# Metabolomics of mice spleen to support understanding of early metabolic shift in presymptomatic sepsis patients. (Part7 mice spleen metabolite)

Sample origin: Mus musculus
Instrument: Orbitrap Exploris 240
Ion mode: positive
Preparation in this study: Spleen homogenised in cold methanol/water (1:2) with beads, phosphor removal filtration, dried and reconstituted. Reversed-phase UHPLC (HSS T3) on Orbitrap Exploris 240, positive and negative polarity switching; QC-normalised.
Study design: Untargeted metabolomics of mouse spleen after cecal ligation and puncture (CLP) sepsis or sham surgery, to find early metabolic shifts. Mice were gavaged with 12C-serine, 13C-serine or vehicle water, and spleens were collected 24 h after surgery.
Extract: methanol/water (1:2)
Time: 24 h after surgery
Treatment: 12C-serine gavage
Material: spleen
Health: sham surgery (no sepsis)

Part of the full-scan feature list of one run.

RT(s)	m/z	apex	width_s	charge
485	381.298	1.2e6	12	1
485	684.165	9.3e5	3	1
485	171.138	5.1e5	40	-
485	254.211	4.7e5	3	-
485	620.363	4.3e5	3	-
485	68.576	4.3e5	3	-
485	219.138	3.4e5	3	-
485	271.188	3.2e5	5	-
485	99.080	1.4e5	5	-
485	153.091	1.4e5	66	-
485	115.038	1.3e5	12	-
485	267.158	1.3e5	16	-
485	476.307	1.2e5	11	-
485	127.956	1.2e5	20	-
485	247.227	1.1e5	51	-
486	225.091	2.8e5	3	-
486	241.180	1.1e5	14	-
487	230.248	7.9e5	3	-
487	214.253	4.5e5	3	-
487	175.148	1.7e5	11	-
487	331.217	3.4e5	4	-
487	111.044	3.3e5	3	-
487	226.217	1.4e5	3	-
487	427.267	1.1e5	41	-
488	129.055	7.8e5	3	-
488	189.112	7.7e5	3	-
488	706.328	4.4e5	3	-
488	143.070	4.3e5	3	-
488	253.180	4.1e5	6	-
488	200.237	2.8e5	3	-
488	97.065	1.4e5	47	-
488	115.075	1.2e5	39	-
489	249.146	8.2e5	4	-
489	177.127	3.7e5	5	-
489	135.117	3.7e5	4	-
489	153.127	3.3e5	4	-
489	149.132	3.1e5	3	-
489	253.141	2.9e5	4	-
489	219.174	2.3e5	8	-
489	239.201	2.1e5	4	-
489	294.183	1.7e5	3	-
489	595.366	1.2e5	3	-
489	278.209	1.3e6	4	1
489	221.117	1.2e6	3	1
489	290.269	1.1e6	3	1
489	277.180	9.6e5	3	-
489	310.235	7.1e5	4	1
489	191.143	5.5e5	3	-
489	294.206	3.7e5	4	-
489	149.060	2.8e5	3	-
489	243.243	2.6e5	3	-
489	221.190	1.9e5	3	-
489	298.877	1.3e5	65	-
489	604.368	1.3e5	3	-
489	272.259	1.1e5	4	-
490	387.193	2.9e5	3	-
490	233.190	1.1e5	3	-
491	182.009	2.2e5	3	-
491	98.096	1.1e5	57	-
493	347.125	1.2e6	4	1
493	311.128	5.2e5	3	-
493	223.075	3.3e5	3	-
493	252.172	2.8e5	3	-
493	356.185	2.3e5	5	-
493	363.099	2.2e5	5	-
493	451.353	2.1e5	3	-
493	358.222	1.9e5	3	-
493	217.162	1.8e5	9	-
493	230.248	5.0e5	4	-
493	344.243	2.8e5	3	-
493	327.217	2.4e5	3	-
495	239.162	8.1e5	5	-
495	177.055	7.1e5	3	-
495	251.128	4.6e5	3	-
495	129.127	3.2e5	3	-
495	150.027	1.2e5	3	-
495	733.452	1.1e5	7	-
495	111.117	9.7e5	4	-
495	623.889	7.8e5	3	-
495	304.300	6.5e5	3	-
495	263.081	5.9e5	4	-
495	624.391	2.8e5	3	-
495	342.170	2.4e5	3	-
495	654.259	1.2e5	38	-
496	557.850	9.7e5	3	-
496	229.143	5.8e5	3	-
496	343.209	2.3e5	3	-
496	194.116	2.1e5	60	-
496	296.220	1.6e5	3	-
496	131.961	1.2e5	68	-
496	281.210	1.0e5	8	-
497	447.283	8.4e5	3	2
497	315.093	7.2e5	3	-
497	430.888	5.6e5	3	-
497	337.075	5.4e5	3	-
497	469.798	5.4e5	3	2
497	432.885	5.0e5	3	-
497	224.063	4.8e5	3	-
497	425.270	4.6e5	3	-
497	332.120	4.2e5	3	-
